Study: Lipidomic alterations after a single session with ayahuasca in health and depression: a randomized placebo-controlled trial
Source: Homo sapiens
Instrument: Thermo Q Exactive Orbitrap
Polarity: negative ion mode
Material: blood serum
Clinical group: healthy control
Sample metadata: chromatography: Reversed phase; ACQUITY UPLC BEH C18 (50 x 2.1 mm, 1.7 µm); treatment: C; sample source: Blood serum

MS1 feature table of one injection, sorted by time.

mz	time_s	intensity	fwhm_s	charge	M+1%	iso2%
849.6316	682	4.2e5	18	-	-	-
469.0294	682	3.3e5	71	-	-	-
287.0448	682	2.3e5	29	-	-	-
619.2998	682	2.2e5	9	-	-	-
699.6152	682	4.7e5	23	-	-	-
843.8543	682	3.9e5	8	1	52	-
198.9757	682	1.9e5	13	-	-	-
214.1532	683	2.2e5	12	-	-	-
535.5460	684	2.6e5	14	-	-	-
447.2711	684	2.3e5	18	-	-	-
231.0877	684	2.2e5	7	-	-	-
355.0110	684	2.0e5	6	-	-	-
224.0234	685	2.1e5	19	-	-	-
394.9768	685	2.0e5	7	-	-	-
311.2591	685	1.5e5	5	-	-	-
422.3022	685	3.2e5	45	-	-	-
141.0123	685	3.1e5	48	-	-	-
125.0972	685	1.9e5	12	-	-	-
675.7025	686	4.9e5	7	1	48	-
341.1371	686	2.4e5	9	-	-	-
416.9762	686	1.9e5	6	-	-	-
396.9828	686	1.7e5	4	-	-	-
297.1349	687	2.3e5	15	-	-	-
669.2959	687	2.1e5	12	-	-	-
168.0302	687	1.8e5	8	-	-	-
401.2547	687	1.6e5	4	-	-	-
362.9820	687	2.9e5	85	-	-	-
885.9010	687	2.6e5	10	-	-	-
273.0983	687	2.2e5	8	-	-	-
382.3410	687	1.6e5	10	-	-	-
473.2390	688	2.8e5	112	-	-	-
194.9888	688	2.3e5	16	-	-	-
670.5746	688	1.8e5	10	-	-	-
159.1027	689	1.8e5	6	-	-	-
351.2522	689	1.6e5	4	-	-	-
122.0329	689	1.6e5	11	-	-	-
591.3189	690	3.5e5	24	-	-	-
847.6524	690	3.0e5	21	-	-	-
170.9112	690	1.9e5	14	-	-	-
116.9286	690	1.7e5	10	-	-	-
315.2542	690	1.5e5	5	-	-	-
703.7339	690	3.8e5	7	1	61	-
519.1491	690	2.0e5	11	-	-	-
387.2388	690	1.8e5	4	-	-	-
574.9649	690	1.7e5	12	-	-	-
465.9869	690	1.7e5	4	-	-	-
418.2159	692	2.3e5	10	-	-	-
848.6546	692	2.3e5	11	-	-	-
319.1400	692	2.2e5	17	-	-	-
343.1400	692	2.1e5	14	-	-	-
313.2748	692	1.9e5	4	-	-	-
501.3072	692	1.9e5	9	-	-	-
267.1240	692	1.8e5	8	-	-	-
213.0769	692	1.7e5	8	-	-	-
470.2790	693	2.7e5	25	-	-	-
257.0520	693	2.4e5	36	-	-	-
143.0350	693	2.3e5	10	-	-	-
478.2296	693	2.0e5	6	-	-	-
355.0108	693	2.0e5	4	-	-	-
209.0673	693	2.0e5	7	-	-	-
337.2054	693	2.0e5	13	-	-	-
345.2284	693	4.1e5	76	-	-	-
717.7496	693	3.7e5	7	1	59	-
473.2823	693	2.9e5	4	-	-	-
257.2397	693	2.0e5	9	-	-	-
301.0109	693	2.0e5	16	-	-	-
423.4209	693	1.9e5	33	-	-	-
353.2157	693	1.7e5	4	-	-	-
280.9789	694	2.9e5	48	-	-	-
745.7810	694	2.8e5	8	-	-	-
369.1918	694	2.0e5	4	-	-	-
126.9051	694	1.9e5	9	-	-	-
347.2078	694	1.8e5	12	-	-	-
353.3063	694	1.5e5	8	-	-	-
217.0140	695	3.5e5	60	-	-	-
475.1749	695	2.6e5	24	-	-	-
231.0875	695	2.3e5	20	-	-	-
325.1421	695	2.0e5	6	-	-	-
311.1269	695	2.0e5	13	-	-	-
221.1549	695	1.9e5	5	-	-	-
495.2250	695	1.8e5	8	-	-	-
317.1244	695	1.6e5	12	-	-	-
429.2494	695	3.5e5	65	-	-	-
358.9620	695	2.8e5	33	-	-	-
144.1111	695	2.2e5	12	-	-	-
459.2238	695	2.1e5	9	-	-	-
214.1088	695	1.8e5	14	-	-	-
409.4053	695	1.6e5	5	-	-	-
366.2707	696	3.7e5	136	-	-	-
213.0156	696	2.6e5	26	-	-	-
227.0537	696	1.9e5	7	-	-	-
243.1966	696	1.8e5	13	-	-	-
291.1451	696	1.6e5	12	-	-	-
466.4353	696	1.4e5	8	-	-	-
577.5929	697	2.2e5	15	-	-	-
517.2655	697	2.1e5	8	-	-	-
351.2520	697	2.0e5	15	-	-	-
183.0331	697	1.9e5	8	-	-	-
178.9783	697	1.7e5	4	-	-	-
375.2389	698	2.9e5	93	-	-	-
759.7964	698	2.9e5	8	-	-	-
338.2398	698	2.8e5	67	-	-	-
383.1436	698	2.5e5	26	-	-	-
283.2281	698	1.8e5	13	-	-	-
431.2654	698	1.6e5	4	-	-	-
325.2011	698	2.7e5	35	-	-	-
445.2080	698	2.7e5	83	-	-	-
295.0955	698	2.0e5	18	-	-	-
457.9992	699	2.9e5	22	-	-	-
380.1571	699	2.0e5	8	-	-	-
203.0926	699	2.0e5	5	-	-	-
465.9868	699	1.8e5	10	-	-	-
477.3248	699	1.8e5	5	-	-	-
135.0452	700	2.6e5	30	-	-	-
787.8271	700	2.6e5	4	-	-	-
397.3322	700	2.4e5	13	-	-	-
357.2286	700	2.4e5	12	-	-	-
394.2708	700	2.3e5	18	-	-	-
369.1281	700	2.1e5	23	-	-	-
485.3090	700	2.0e5	34	-	-	-
150.0019	700	2.0e5	6	-	-	-
591.6086	700	1.7e5	4	-	-	-
149.0607	700	1.7e5	6	-	-	-
507.4782	700	3.7e5	133	-	-	-
373.1504	700	2.0e5	9	-	-	-
264.1607	700	1.9e5	7	-	-	-
419.2400	700	1.6e5	8	-	-	-
473.2806	701	3.9e5	41	-	-	-
418.2157	701	2.6e5	21	-	-	-
281.1742	701	2.2e5	9	-	-	-
543.2831	701	2.2e5	7	-	-	-
195.1027	701	2.2e5	18	-	-	-
503.2492	701	2.0e5	7	-	-	-
165.0670	701	1.8e5	7	-	-	-
464.2136	701	1.5e5	7	-	-	-
239.1291	702	4.0e5	96	-	-	-
172.1425	702	3.1e5	116	-	-	-
383.3167	702	2.0e5	7	-	-	-
670.5742	702	1.8e5	6	-	-	-
465.4312	703	5.1e5	72	-	-	-
517.3016	703	3.1e5	64	-	-	-
309.2052	703	3.1e5	104	-	-	-
872.5414	703	3.0e5	7	-	-	-
213.0769	703	2.9e5	23	-	-	-
471.2597	703	2.6e5	20	-	-	-
320.1100	703	2.5e5	17	-	-	-
365.2363	703	2.0e5	8	-	-	-
406.2889	703	1.9e5	9	-	-	-
415.2705	703	1.9e5	4	-	-	-
126.9050	703	1.8e5	3	-	-	-
451.2108	703	2.8e5	19	-	-	-
116.9287	703	2.3e5	12	-	-	-
199.0528	703	2.0e5	16	-	-	-
267.2330	703	1.8e5	7	-	-	-
750.5426	704	3.0e5	22	-	-	-
283.1186	704	2.3e5	66	-	-	-
669.2953	704	2.2e5	8	-	-	-
341.3062	704	1.8e5	8	-	-	-
503.2864	705	3.7e5	86	-	-	-
725.5322	705	3.1e5	20	-	-	-
447.2239	705	2.9e5	35	-	-	-
359.2441	705	2.3e5	54	-	-	-
495.4418	705	2.0e5	14	-	-	-
432.9510	705	2.0e5	11	-	-	-
261.1710	705	1.9e5	6	-	-	-
369.2647	705	1.8e5	15	-	-	-
491.2491	705	1.8e5	4	-	-	-
253.1075	705	1.7e5	9	-	-	-
337.1423	705	1.6e5	11	-	-	-
475.2551	706	4.9e5	57	-	-	-
285.1346	706	3.7e5	85	-	-	-
327.1451	706	2.9e5	71	-	-	-
371.2802	706	2.3e5	19	-	-	-
1163.8934	706	1.9e5	9	-	-	-
297.1705	706	1.9e5	7	-	-	-
387.2756	706	1.8e5	4	-	-	-
285.2710	706	3.9e5	101	-	-	-
287.1866	706	3.8e5	71	-	-	-
487.2909	706	3.1e5	76	-	-	-
255.0877	706	2.7e5	32	-	-	-
687.5719	706	2.6e5	60	-	-	-
209.0673	706	2.4e5	14	-	-	-
477.3246	706	2.0e5	3	-	-	-
369.1918	706	2.0e5	16	-	-	-
349.1422	707	2.5e5	15	-	-	-
699.5160	707	2.3e5	14	-	-	-
131.0714	707	2.1e5	6	-	-	-
168.0303	707	1.9e5	21	-	-	-
403.1973	708	4.8e5	101	-	-	-
381.3739	708	3.3e5	62	-	-	-
173.0819	708	3.3e5	119	-	-	-
323.2209	708	3.0e5	75	-	-	-
383.3168	708	2.8e5	17	-	-	-
353.2699	708	2.1e5	9	-	-	-
377.1823	708	2.0e5	4	-	-	-
400.9981	708	1.9e5	9	-	-	-
178.9783	708	1.7e5	6	-	-	-
228.2050	708	4.9e5	85	-	-	-
381.2625	708	4.2e5	87	-	-	-
387.1662	708	2.8e5	57	-	-	-
343.1400	708	2.3e5	15	-	-	-
313.2024	708	1.9e5	13	-	-	-
126.9050	708	1.8e5	6	-	-	-
686.5693	709	5.1e5	88	-	-	-
359.2077	709	5.0e5	90	-	-	-
113.0609	709	4.2e5	115	-	-	-
411.3482	709	4.0e5	86	-	-	-
429.2131	709	3.8e5	52	-	-	-
417.2496	709	3.2e5	62	-	-	-
257.2397	709	2.7e5	47	-	-	-
661.5483	709	2.6e5	78	-	-	-
385.2234	709	2.3e5	63	-	-	-
267.1239	709	2.0e5	5	-	-	-
187.0612	709	1.9e5	15	-	-	-
452.2137	709	1.7e5	9	-	-	-
259.0823	709	1.6e5	6	-	-	-
298.2468	710	5.0e5	58	-	-	-
371.1714	710	4.7e5	65	-	-	-
419.2285	710	3.7e5	92	-	-	-
211.1340	710	3.6e5	50	-	-	-
381.1686	710	2.8e5	11	-	-	-
401.2545	710	2.6e5	33	-	-	-
531.3174	710	2.6e5	55	-	-	-
392.1564	710	2.5e5	13	-	-	-
459.2964	710	2.4e5	14	-	-	-
533.2964	710	2.0e5	6	-	-	-
137.0608	710	2.0e5	47	-	-	-
523.2566	710	2.0e5	6	-	-	-
413.3276	710	1.7e5	11	-	-	-
540.3474	710	1.6e5	6	-	-	-
433.2084	711	4.1e5	57	-	-	-
489.2709	711	3.4e5	66	-	-	-
433.2444	711	3.4e5	70	-	-	-
269.1761	711	3.2e5	74	-	-	-
355.2855	711	2.6e5	94	-	-	-
327.2178	711	2.5e5	99	-	-	-
165.0669	711	2.4e5	39	-	-	-
149.0608	711	2.2e5	7	-	-	-
668.6029	711	1.9e5	25	-	-	-
281.1394	711	1.6e5	6	-	-	-
201.0769	711	4.7e5	116	-	-	-
385.1874	711	3.8e5	59	-	-	-
660.5535	711	3.4e5	118	-	-	-
319.1399	711	3.1e5	78	-	-	-
333.1921	711	2.9e5	108	-	-	-
229.1808	711	2.8e5	113	-	-	-
343.2125	711	2.7e5	103	-	-	-
591.2799	711	2.7e5	5	-	-	-
459.2239	711	2.3e5	12	-	-	-
169.0507	711	2.1e5	9	-	-	-
391.2337	711	2.0e5	9	-	-	-
172.1061	711	1.9e5	7	-	-	-
236.1056	711	1.8e5	5	-	-	-
170.9113	711	1.8e5	12	-	-	-
314.1688	711	1.6e5	12	-	-	-
389.1823	712	4.9e5	73	-	-	-
698.5131	712	4.7e5	19	-	-	-
413.2209	712	4.5e5	73	-	-	-
363.2030	712	4.2e5	80	-	-	-
453.3952	712	2.9e5	103	-	-	-
447.2712	712	2.2e5	13	-	-	-
366.9935	712	2.0e5	14	-	-	-
321.1115	712	1.7e5	5	-	-	-
347.1713	713	3.7e5	112	-	-	-
319.1763	713	3.3e5	85	-	-	-
397.3322	713	2.5e5	85	-	-	-
443.2287	713	2.5e5	63	-	-	-
110.9758	713	2.4e5	17	-	-	-
351.2521	713	2.2e5	16	-	-	-
233.1031	713	2.0e5	38	-	-	-
279.1005	713	1.9e5	5	-	-	-
469.1577	713	1.7e5	12	-	-	-
227.1654	714	4.8e5	82	-	-	-
403.2339	714	4.2e5	78	-	-	-
241.0718	714	2.4e5	7	-	-	-
487.2549	714	2.1e5	35	-	-	-
467.2056	714	2.0e5	18	-	-	-
214.1087	714	2.0e5	16	-	-	-
213.0156	714	3.1e5	80	-	-	-
299.2230	714	2.8e5	85	-	-	-
394.2706	714	2.4e5	6	-	-	-
264.1608	714	2.2e5	15	-	-	-
397.2239	714	2.0e5	11	-	-	-
399.2753	714	1.6e5	16	-	-	-
371.2077	715	4.0e5	80	-	-	-
405.2132	715	3.2e5	81	-	-	-
409.3323	715	2.7e5	76	-	-	-
313.2750	715	1.9e5	21	-	-	-
400.9984	715	1.9e5	8	-	-	-
515.3225	715	1.7e5	4	-	-	-
178.1238	716	4.8e5	95	-	-	-
225.1136	716	4.3e5	95	-	-	-
315.1812	716	4.0e5	89	-	-	-
399.2388	716	3.6e5	63	-	-	-
327.1907	716	3.2e5	87	-	-	-
501.3070	716	2.6e5	20	-	-	-
519.1494	716	2.4e5	12	-	-	-
365.2363	716	2.3e5	12	-	-	-
395.3529	716	2.1e5	9	-	-	-
431.2650	716	2.1e5	5	-	-	-
437.1948	716	1.9e5	10	-	-	-
459.2604	716	4.3e5	80	-	-	-
341.2333	716	4.0e5	82	-	-	-
325.2385	716	4.0e5	84	-	-	-
227.1291	716	3.9e5	102	-	-	-
408.1898	716	3.0e5	105	-	-	-
425.3275	716	2.8e5	89	-	-	-
297.1346	716	2.4e5	36	-	-	-
477.2339	716	2.2e5	7	-	-	-
382.3410	716	2.1e5	38	-	-	-
536.2717	716	1.8e5	9	-	-	-
508.2396	716	1.6e5	7	-	-	-
380.1570	716	1.6e5	5	-	-	-
543.2819	716	1.6e5	5	-	-	-
243.1602	717	5.0e5	104	-	-	-
389.2184	717	3.9e5	78	-	-	-
303.1815	717	3.4e5	98	-	-	-
394.1735	717	3.3e5	98	-	-	-
198.1136	717	3.0e5	102	-	-	-
475.2910	717	2.9e5	46	-	-	-
283.2283	717	2.8e5	29	-	-	-
208.0156	717	2.4e5	67	-	-	-
144.1111	717	2.3e5	20	-	-	-
355.1529	717	2.1e5	4	-	-	-
197.1184	717	1.7e5	12	-	-	-
297.2074	717	1.7e5	7	-	-	-
455.3743	717	1.7e5	6	-	-	-
270.2159	717	1.5e5	10	-	-	-
339.3267	718	4.3e5	87	-	-	-
313.2386	718	3.6e5	95	-	-	-
287.1503	718	3.3e5	83	-	-	-
255.1604	718	3.3e5	39	-	-	-
296.0656	718	2.8e5	112	-	-	-
422.3022	718	2.7e5	13	-	-	-
358.9620	718	2.4e5	23	-	-	-
451.3796	718	2.3e5	6	-	-	-
240.1606	718	2.1e5	6	-	-	-
187.0976	719	4.2e5	133	-	-	-
299.1865	719	4.2e5	123	-	-	-
256.2002	719	3.2e5	89	-	-	-
214.1532	719	3.1e5	60	-	-	-
200.1738	719	2.7e5	92	-	-	-
353.3063	719	2.6e5	28	-	-	-
281.1746	719	2.0e5	18	-	-	-
333.1557	719	4.9e5	92	-	-	-
415.1975	719	3.2e5	142	-	-	-
357.1559	719	2.8e5	84	-	-	-
461.2760	719	2.5e5	50	-	-	-
122.0329	719	2.1e5	9	-	-	-
150.0019	719	2.0e5	17	-	-	-
149.0608	719	1.8e5	6	-	-	-
261.1708	719	1.8e5	12	-	-	-
387.2389	719	1.7e5	8	-	-	-
391.3060	719	1.4e5	6	-	-	-
209.9690	720	4.0e5	56	-	-	-
305.1608	720	3.8e5	70	-	-	-
391.1977	720	3.0e5	78	-	-	-
401.1816	720	2.9e5	94	-	-	-
431.1916	720	1.9e5	15	-	-	-
361.2236	721	3.3e5	105	-	-	-
457.2450	721	2.9e5	96	-	-	-
419.2653	721	2.7e5	93	-	-	-
231.1238	721	2.4e5	79	-	-	-
413.2545	721	2.0e5	23	-	-	-
422.2056	721	1.7e5	7	-	-	-
309.1738	721	3.1e5	105	-	-	-
379.1978	721	3.0e5	79	-	-	-
347.2077	721	2.6e5	22	-	-	-
369.1281	721	2.2e5	12	-	-	-
489.2337	721	1.6e5	13	-	-	-
271.1554	722	3.4e5	81	-	-	-
459.3273	722	2.8e5	64	-	-	-
621.0011	722	2.2e5	17	-	-	-
495.4420	722	2.1e5	20	-	-	-
299.1133	722	2.1e5	7	-	-	-
431.2649	722	2.0e5	9	-	-	-
495.2242	722	1.8e5	4	-	-	-
141.0533	722	1.7e5	4	-	-	-
345.1557	723	5.1e5	108	-	-	-
461.2396	723	3.7e5	97	-	-	-
369.1915	723	2.1e5	10	-	-	-
275.1139	723	1.4e5	6	-	-	-
323.1264	724	1.6e5	7	-	-	-
229.1444	724	3.9e5	122	-	-	-
457.2810	724	2.5e5	88	-	-	-
213.0770	724	2.2e5	15	-	-	-
436.1822	724	2.0e5	8	-	-	-
328.1839	724	1.7e5	7	-	-	-
543.2825	724	1.7e5	5	-	-	-
206.1551	724	1.6e5	15	-	-	-
360.0169	724	1.6e5	5	-	-	-
211.0589	724	1.5e5	7	-	-	-
311.2956	725	4.7e5	106	-	-	-
257.1761	725	3.3e5	106	-	-	-
269.1396	725	2.9e5	88	-	-	-
643.5547	725	2.9e5	113	-	-	-
211.0976	725	2.3e5	28	-	-	-
243.1966	725	2.0e5	28	-	-	-
418.2156	725	2.0e5	8	-	-	-
172.1062	725	1.9e5	4	-	-	-
